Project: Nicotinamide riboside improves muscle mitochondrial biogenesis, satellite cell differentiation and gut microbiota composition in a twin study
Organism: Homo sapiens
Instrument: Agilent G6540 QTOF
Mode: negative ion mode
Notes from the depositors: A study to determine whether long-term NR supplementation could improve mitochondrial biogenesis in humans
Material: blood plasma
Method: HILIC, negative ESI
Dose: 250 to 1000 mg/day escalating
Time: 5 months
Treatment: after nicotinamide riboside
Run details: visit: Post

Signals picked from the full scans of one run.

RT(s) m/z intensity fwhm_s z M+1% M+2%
595 452.995 1.1e3 9 - - -
595 434.994 8.9e2 12 - - -
595 473.001 8.8e2 18 - - -
596 362.990 8.4e2 6 - - -
597 617.005 8.2e2 2 - - -
597 368.997 7.9e2 4 - - -
598 314.991 1.1e3 13 - - -
598 366.998 8.1e2 4 - - -
598 803.007 7.9e2 10 - - -
599 532.996 8.3e2 52 - - -
599 414.999 8.8e2 13 - - -
601 294.984 8.6e2 14 - - -
603 490.991 9.9e2 11 - - -
604 356.998 9.3e2 4 - - -
604 368.991 9.0e2 9 - - -
606 566.993 8.6e2 9 - - -
606 438.995 9.1e2 9 - - -
606 180.989 8.7e2 32 - - -
607 440.997 1.1e3 64 - - -
607 522.997 9.1e2 15 - - -
607 439.002 8.4e2 13 - - -
607 494.995 8.1e2 32 - - -
607 450.991 8.1e2 20 - - -
607 707.005 8.1e2 10 - - -
607 478.999 8.0e2 4 - - -
608 344.985 1.0e3 8 - - -
608 300.994 7.9e2 12 - - -
609 228.991 8.4e2 38 - - -
610 400.997 8.5e2 8 - - -
611 368.994 1.0e3 9 - - -
611 587.003 7.9e2 50 - - -
612 391.003 8.2e2 7 - - -
612 627.005 8.1e2 12 - - -
614 502.997 1.0e3 26 - - -
614 604.998 9.5e2 28 - - -
614 334.994 8.2e2 11 - - -
614 540.995 7.9e2 28 - - -
614 504.995 8.3e2 35 - - -
615 438.989 9.0e2 4 - - -
615 500.996 8.6e2 20 - - -
615 356.996 1.0e3 8 - - -
616 468.995 8.7e2 13 - - -
617 384.995 8.5e2 26 - - -
617 404.999 8.4e2 7 - - -
618 368.990 1.0e3 13 - - -
618 430.991 8.3e2 10 - - -
619 489.000 9.3e2 4 - - -
619 429.000 8.4e2 6 - - -
619 92.007 8.1e2 9 - - -
620 629.000 9.9e2 10 - - -
620 422.997 9.0e2 42 - - -
620 324.996 8.8e2 10 - - -
620 551.001 8.0e2 10 - - -
621 118.993 9.0e2 5 - - -
621 356.999 8.7e2 5 - - -
621 408.992 9.2e2 10 - - -
621 570.994 8.7e2 15 - - -
621 284.997 7.9e2 9 - - -
622 418.998 8.3e2 10 - - -
623 341.002 9.3e2 14 - - -
623 452.994 8.8e2 19 - - -
623 480.993 8.3e2 17 - - -
623 344.983 9.7e2 12 - - -
623 448.996 8.4e2 13 - - -
623 586.994 8.1e2 15 - - -
625 322.992 1.2e3 6 - - -
625 390.998 1.1e3 60 - - -
625 268.987 9.2e2 20 - - -
625 154.974 8.6e2 21 - - -
626 544.976 9.0e2 5 - - -
626 318.984 1.1e3 14 - - -
626 538.998 8.1e2 10 - - -
627 432.996 8.4e2 18 - - -
627 561.004 8.2e2 4 - - -
628 534.996 8.8e2 20 - - -
628 438.997 8.4e2 21 - - -
628 476.993 7.9e2 8 - - -
629 582.997 9.4e2 26 - - -
629 454.996 9.4e2 20 - - -
630 302.991 8.8e2 3 - - -
630 498.999 8.6e2 52 - - -
631 418.991 8.2e2 5 - - -
631 180.973 9.4e2 9 - - -
632 549.000 9.2e2 42 - - -
632 437.001 8.5e2 4 - - -
633 522.997 9.8e2 15 - - -
633 372.998 8.0e2 15 - - -
634 550.994 1.1e3 28 - - -
634 472.997 9.3e2 42 - - -
634 500.999 8.8e2 6 - - -
634 318.988 9.4e2 15 - - -
634 500.990 8.6e2 13 - - -
635 554.995 8.2e2 13 - - -
636 566.998 8.1e2 24 - - -
636 308.998 9.6e2 7 - - -
636 486.996 8.3e2 15 - - -
637 356.996 9.8e2 8 - - -
637 304.988 8.7e2 6 - - -
637 516.999 8.6e2 26 - - -
637 611.002 8.0e2 15 - - -
